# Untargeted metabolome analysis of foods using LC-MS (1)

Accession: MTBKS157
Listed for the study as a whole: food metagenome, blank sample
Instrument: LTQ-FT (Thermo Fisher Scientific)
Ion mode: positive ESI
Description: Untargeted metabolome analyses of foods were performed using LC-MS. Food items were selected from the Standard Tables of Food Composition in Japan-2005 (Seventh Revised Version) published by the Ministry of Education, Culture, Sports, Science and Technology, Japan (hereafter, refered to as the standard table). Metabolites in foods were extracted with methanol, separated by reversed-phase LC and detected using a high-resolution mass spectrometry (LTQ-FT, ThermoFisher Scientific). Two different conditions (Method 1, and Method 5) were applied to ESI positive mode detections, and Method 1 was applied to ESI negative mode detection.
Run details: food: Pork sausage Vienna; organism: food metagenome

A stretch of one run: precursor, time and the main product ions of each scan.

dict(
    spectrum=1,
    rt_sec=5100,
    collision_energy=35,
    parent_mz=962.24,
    masses=[943.4575,935.7068,650.4845,573.2647,720.5618,854.7056,828.1738,319.9935,752.1417,944.7054],
    heights=[100,43,37,34,25,18,17,16,11,8]
)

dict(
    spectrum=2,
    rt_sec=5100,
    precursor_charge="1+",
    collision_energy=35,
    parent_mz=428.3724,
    masses=[369.2794,267.1234,285.2447,249.1913],
    heights=[100,29,3,3]
)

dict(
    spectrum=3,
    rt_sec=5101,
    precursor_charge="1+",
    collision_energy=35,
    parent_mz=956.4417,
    masses=[645.4432,870.4168,845.9658,916.6541,898.4241,629.1559,923.7994,808.5108,701.2228,788.7333,631.3192,921.4465,842.4457,807.3064,852.3487,802.3701,938.7438,912.5618,630.1505,893.8066,824.2153,528.3154],
    heights=[100,83,66,57,57,51,46,44,36,35,29,23,20,20,18,16,14,13,11,11,10,7]
)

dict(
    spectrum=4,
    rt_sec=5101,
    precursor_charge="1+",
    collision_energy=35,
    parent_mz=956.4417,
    masses=[665.9072,646.7844,919.2216,938.7629,872.0098,939.6425,735.4327,812.1364,850.0663,797.8788,582.6100,646.1392],
    heights=[100,81,70,68,60,58,51,31,23,20,16,8]
)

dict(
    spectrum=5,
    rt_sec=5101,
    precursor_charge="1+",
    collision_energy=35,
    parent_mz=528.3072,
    masses=[510.3391,387.3565,313.3318,509.6947,467.4844,466.7864,484.7578,369.0986,217.2140],
    heights=[100,51,10,7,4,3,1,1,1]
)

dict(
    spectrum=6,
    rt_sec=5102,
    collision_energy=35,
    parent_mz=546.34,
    masses=[528.4244,184.0146,527.3901,184.9868,186.0959,529.3427,374.4541,319.9775,361.2999,509.8715],
    heights=[100,98,77,25,12,3,1,1,1,1]
)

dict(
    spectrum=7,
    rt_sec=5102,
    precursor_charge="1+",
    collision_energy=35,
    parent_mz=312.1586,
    masses=[227.1108,111.9936,164.1248,198.9776],
    heights=[100,20,7,2]
)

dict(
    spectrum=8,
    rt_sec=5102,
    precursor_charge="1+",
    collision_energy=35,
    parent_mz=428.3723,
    masses=[369.3519,267.2245,249.1696,285.2029],
    heights=[100,27,3,2]
)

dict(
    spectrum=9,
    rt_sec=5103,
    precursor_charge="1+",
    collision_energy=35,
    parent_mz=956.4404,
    masses=[898.6169,883.8959,820.8055,514.1982],
    heights=[100,54,19,6]
)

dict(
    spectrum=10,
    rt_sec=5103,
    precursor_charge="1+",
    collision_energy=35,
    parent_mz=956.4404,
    masses=[608.4448,638.5912,903.9368,911.6321,942.6627,912.9824,617.1469,939.8782,805.4130,919.3160,625.2357,868.4820,357.4335,646.6211,898.6354],
    heights=[100,54,43,40,20,18,16,15,13,13,13,13,7,7,6]
)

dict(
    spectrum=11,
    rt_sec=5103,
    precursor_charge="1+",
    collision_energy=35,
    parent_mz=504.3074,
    masses=[486.2082,363.3172,271.2517,443.2831,289.2511],
    heights=[100,54,5,5,3]
)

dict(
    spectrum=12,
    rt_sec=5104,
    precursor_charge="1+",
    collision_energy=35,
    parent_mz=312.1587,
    masses=[227.0180,112.0100,164.0887,199.1383],
    heights=[100,19,8,1]
)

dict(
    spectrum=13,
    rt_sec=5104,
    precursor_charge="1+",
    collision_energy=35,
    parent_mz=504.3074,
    masses=[486.3011,363.3113,443.1920,289.2513,271.2392,332.3188],
    heights=[100,45,3,3,3,2]
)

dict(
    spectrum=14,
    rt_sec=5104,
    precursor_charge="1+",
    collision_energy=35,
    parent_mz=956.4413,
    masses=[899.7608,646.4608,910.9415,286.2933,784.4675,785.5023,649.5982,829.5588,597.0918,595.8633,921.1176,697.0443,370.1505,642.6746],
    heights=[100,47,46,43,40,37,35,32,28,28,23,20,17,7]
)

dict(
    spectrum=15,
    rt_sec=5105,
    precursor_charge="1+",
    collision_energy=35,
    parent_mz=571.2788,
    masses=[486.3182,286.2604,444.3325,165.9453,552.3452,553.3505,458.2372,449.2981,201.0099,373.3074,499.2601,401.1436,357.2187,312.2841,544.3936,442.2940,385.4248,409.4216,500.2986,386.2678,479.8078,311.3773],
    heights=[100,69,52,23,16,14,11,10,8,8,7,6,4,4,4,3,3,3,3,3,2,2]
)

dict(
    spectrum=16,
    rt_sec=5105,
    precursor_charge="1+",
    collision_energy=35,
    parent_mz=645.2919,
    masses=[334.1472,335.2628,628.3625,627.4722,601.2119,600.2984,402.3144,438.9084,543.6002,622.8216,637.3928,451.2733,609.6870,452.9247,495.8074],
    heights=[100,83,7,2,2,2,2,2,1,1,1,1,1,1,1]
)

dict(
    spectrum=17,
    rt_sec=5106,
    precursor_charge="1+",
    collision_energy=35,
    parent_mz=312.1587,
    masses=[227.0628,112.0139,164.1044,199.0509,229.1063],
    heights=[100,18,8,2,1]
)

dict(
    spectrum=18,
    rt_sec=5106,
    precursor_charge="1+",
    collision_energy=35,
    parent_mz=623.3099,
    masses=[312.2050,227.0374,581.5698,580.4819],
    heights=[100,10,1,1]
)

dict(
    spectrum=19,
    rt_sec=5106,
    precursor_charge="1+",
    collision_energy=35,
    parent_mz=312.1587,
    masses=[228.0218,227.0230,111.9089,112.9201,164.0908,165.0119,295.3219,199.1526,169.0322,200.1295],
    heights=[100,100,26,9,7,6,2,2,2,1]
)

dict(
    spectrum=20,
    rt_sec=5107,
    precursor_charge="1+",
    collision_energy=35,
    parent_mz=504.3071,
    masses=[486.2170,363.3351,271.2666,289.2030,443.2683,332.4106,468.3205],
    heights=[100,52,4,3,2,1,1]
)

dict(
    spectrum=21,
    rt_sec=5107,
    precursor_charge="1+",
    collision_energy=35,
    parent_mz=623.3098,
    masses=[312.1816,227.0389,581.4445,580.4525],
    heights=[100,11,3,1]
)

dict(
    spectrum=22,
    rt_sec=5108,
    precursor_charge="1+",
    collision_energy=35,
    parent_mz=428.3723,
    masses=[369.2720,370.3131,267.1076,268.1071],
    heights=[100,46,24,9]
)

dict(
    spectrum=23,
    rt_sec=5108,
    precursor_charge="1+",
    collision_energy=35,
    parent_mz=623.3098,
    masses=[312.2148,313.3480,227.0166,228.0208,263.2870,581.7898,582.7202,578.5361,605.5577,329.2991],
    heights=[100,37,7,3,2,2,2,1,1,1]
)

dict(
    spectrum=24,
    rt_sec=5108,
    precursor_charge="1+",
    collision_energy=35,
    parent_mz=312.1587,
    masses=[227.0597,228.0761,111.9266,164.0568,112.9506,165.0902,199.0591],
    heights=[100,65,17,7,3,2,2]
)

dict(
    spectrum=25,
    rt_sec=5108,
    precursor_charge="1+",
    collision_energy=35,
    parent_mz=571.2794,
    masses=[486.2300,444.2986,286.3085,458.3170,401.1030,166.1234,201.1738,553.3616,499.2006,449.4827,373.1999,552.0672,539.1528,312.2603,357.1799,336.3073,442.1089,338.2908,450.3798,466.1183,548.7490,327.2156],
    heights=[100,78,43,19,13,12,10,8,6,5,5,4,4,3,3,3,3,3,2,2,1,1]
)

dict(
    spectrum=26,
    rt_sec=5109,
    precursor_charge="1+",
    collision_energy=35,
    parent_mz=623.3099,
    masses=[312.2681,227.1017,581.6190,262.1488,582.6536,306.0823,604.7825,605.4820,184.0639,355.1806,197.1097,580.5077],
    heights=[100,11,3,3,2,2,1,1,1,1,1,1]
)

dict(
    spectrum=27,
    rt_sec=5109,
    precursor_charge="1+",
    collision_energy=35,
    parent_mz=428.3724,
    masses=[369.2457,370.3073,267.0845,268.2473,285.3236,249.2735,136.9686,151.0041,250.1092],
    heights=[100,31,26,7,2,2,1,1,1]
)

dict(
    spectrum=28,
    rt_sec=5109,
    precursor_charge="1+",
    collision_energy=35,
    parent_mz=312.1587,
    masses=[227.0435,228.0833,111.9819,113.0079,164.0499,165.0714,199.0773,229.1056],
    heights=[100,97,19,6,6,3,2,1]
)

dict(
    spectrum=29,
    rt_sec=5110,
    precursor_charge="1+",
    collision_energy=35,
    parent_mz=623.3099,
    masses=[312.2205,313.2633,227.1254,581.5251,605.4504,606.4122,582.4466,228.1197,484.4984,538.4657,197.1120,608.4733],
    heights=[100,30,7,5,4,3,2,2,2,2,1,1]
)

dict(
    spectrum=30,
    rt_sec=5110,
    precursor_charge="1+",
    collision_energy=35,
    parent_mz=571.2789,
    masses=[486.2019,444.3051,286.1540,458.3384,401.2020,166.0345,357.2509,373.1426,200.9973,449.3294,499.1914,336.3529,553.4059,552.0628,312.3304,442.1864,275.1195,347.0458,364.2687,260.2941,468.3097,516.3350],
    heights=[100,71,40,14,10,10,6,6,6,5,5,4,4,4,3,2,2,2,2,2,1,1]
)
